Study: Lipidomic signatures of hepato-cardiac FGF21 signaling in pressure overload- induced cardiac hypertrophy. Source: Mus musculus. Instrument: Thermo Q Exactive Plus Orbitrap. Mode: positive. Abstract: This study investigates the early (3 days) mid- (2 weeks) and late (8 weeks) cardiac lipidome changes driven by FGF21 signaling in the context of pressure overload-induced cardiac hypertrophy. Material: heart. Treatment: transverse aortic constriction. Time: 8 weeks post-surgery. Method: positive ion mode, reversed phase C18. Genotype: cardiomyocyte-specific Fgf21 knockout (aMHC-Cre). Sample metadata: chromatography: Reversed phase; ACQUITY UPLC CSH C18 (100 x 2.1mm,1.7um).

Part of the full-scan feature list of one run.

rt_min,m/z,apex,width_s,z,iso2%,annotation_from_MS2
15.17,235.192,4.3e6,24,-,-,
15.20,970.787,1.7e6,11,-,-,
15.26,162.113,1.3e6,51,-,-,
15.29,920.772,1.0e7,7,1,-,TG 56:8; C59H98O6 [M+NH4]+
15.38,896.772,1.1e8,5,1,-,TG 54:6; C57H98O6 [M+NH4]+
15.38,938.819,2.9e7,5,-,-,
15.38,912.803,5.7e6,7,1,-,
15.41,870.756,2.0e7,7,1,-,TG 52:5; C55H96O6 [M+NH4]+
15.41,968.830,6.2e6,7,1,-,
15.41,162.112,1.1e6,21,-,-,
15.41,285.334,1.0e6,137,-,-,
15.44,920.772,2.1e7,5,1,-,
15.44,946.788,1.2e7,7,1,-,
15.44,962.819,6.6e6,12,1,-,
15.44,1018.845,6.0e6,12,1,-,
15.44,1044.860,3.6e6,18,-,-,
15.44,988.834,3.3e6,18,-,-,
15.44,972.803,9.9e5,9,-,-,
15.56,922.787,1.9e7,7,1,-,TG 56:7; C59H100O6 [M+NH4]+
15.56,948.803,7.8e6,7,1,-,
15.56,896.772,6.9e6,12,1,-,TG 54:6; C57H98O6 [M+NH4]+
15.56,1020.861,5.7e6,12,1,-,
15.56,964.835,5.6e6,12,1,-,
15.59,162.112,1.4e6,25,-,-,
15.62,846.756,1.2e7,5,-,-,TG 50:3; C53H96O6 [M+NH4]+
15.62,705.520,1.1e6,356,-,-,
15.62,238.203,1.0e6,552,-,-,
15.64,872.772,1.8e8,5,1,-,
15.64,898.787,1.4e8,5,1,19,TG 54:5; C57H100O6 [M+NH4]+
15.64,203.155,9.5e7,359,1,-,C13H19N2+
15.64,914.818,5.0e7,7,-,-,
15.64,970.845,4.6e7,7,-,-,
15.64,996.861,3.6e7,5,1,-,
15.64,940.834,3.6e7,5,1,-,
15.64,235.192,5.6e6,32,1,-,
15.64,221.176,5.1e6,25,-,-,
15.64,264.218,4.6e6,56,-,-,
15.64,200.140,2.6e6,63,-,-,
15.64,528.412,2.3e6,359,-,-,
15.64,440.359,1.7e6,297,-,-,
15.64,202.119,1.6e6,77,-,-,
15.64,228.179,1.2e6,350,-,-,
15.64,238.107,1.0e6,204,-,-,
15.64,209.184,1.0e6,252,-,-,
15.64,800.726,1.0e6,11,-,-,
15.64,266.198,9.8e5,411,-,-,
15.64,573.441,9.4e5,353,-,-,
15.67,186.124,4.2e6,54,-,-,
15.67,1022.874,2.7e6,12,1,-,
15.67,229.174,2.5e6,108,-,-,
15.67,280.213,2.0e6,169,-,-,
15.67,816.721,1.6e6,14,-,-,
15.67,261.123,1.2e6,363,-,-,
15.67,224.184,1.0e6,255,-,-,
15.67,340.394,9.0e5,103,-,-,
15.70,922.787,8.4e6,5,-,-,
15.70,924.801,4.9e6,21,1,-,
15.73,880.622,1.2e6,356,-,-,
15.79,950.818,1.9e6,7,-,-,
15.79,966.851,1.8e6,11,1,-,
15.88,254.150,9.6e5,258,-,-,
15.88,269.197,9.3e5,103,-,-,
15.91,874.787,1.5e8,7,1,-,
15.91,900.803,7.7e7,5,-,-,
15.91,235.192,5.7e6,12,-,-,
15.91,221.176,4.3e6,7,-,-,
15.91,617.467,1.1e6,273,-,-,
15.91,307.249,9.6e5,14,-,-,
15.91,181.170,9.3e5,618,-,-,
15.94,926.818,8.5e6,11,-,-,TG 56:5; C59H104O6 [M+NH4]+
16.03,162.112,1.3e6,21,-,-,
16.15,221.176,3.9e6,39,-,-,
16.15,484.385,2.0e6,359,-,-,
16.15,792.569,1.8e6,300,-,-,
16.18,264.218,3.4e6,28,-,-,
16.65,264.218,3.2e6,11,-,-,
16.77,221.176,3.7e6,14,-,-,
16.80,162.113,1.5e6,50,-,-,
17.51,183.121,9.0e5,192,-,-,
17.54,162.113,1.6e6,51,-,-,
17.66,264.218,3.3e6,66,-,-,
17.78,238.107,9.8e5,140,-,-,
17.78,178.159,9.5e5,194,-,-,
17.87,297.181,1.7e6,359,-,-,
17.87,162.113,1.6e6,18,-,-,
17.90,264.218,3.2e6,14,-,-,
17.90,154.087,1.3e6,357,-,-,
17.90,168.102,1.2e6,355,-,-,
17.90,193.097,9.0e5,158,-,-,
17.96,224.184,9.3e5,25,-,-,
18.04,235.192,5.2e6,126,-,-,C13H23N4+
18.04,221.176,4.2e6,78,-,-,
18.04,215.184,1.5e6,394,-,-,
18.16,264.218,3.2e6,13,-,-,
18.16,307.202,1.0e6,352,-,-,
18.16,396.332,9.4e5,290,-,-,
18.25,221.176,4.3e6,7,-,-,
18.28,216.160,1.6e6,284,-,-,
18.31,264.218,3.3e6,18,-,-,
18.37,159.104,1.5e6,328,-,-,
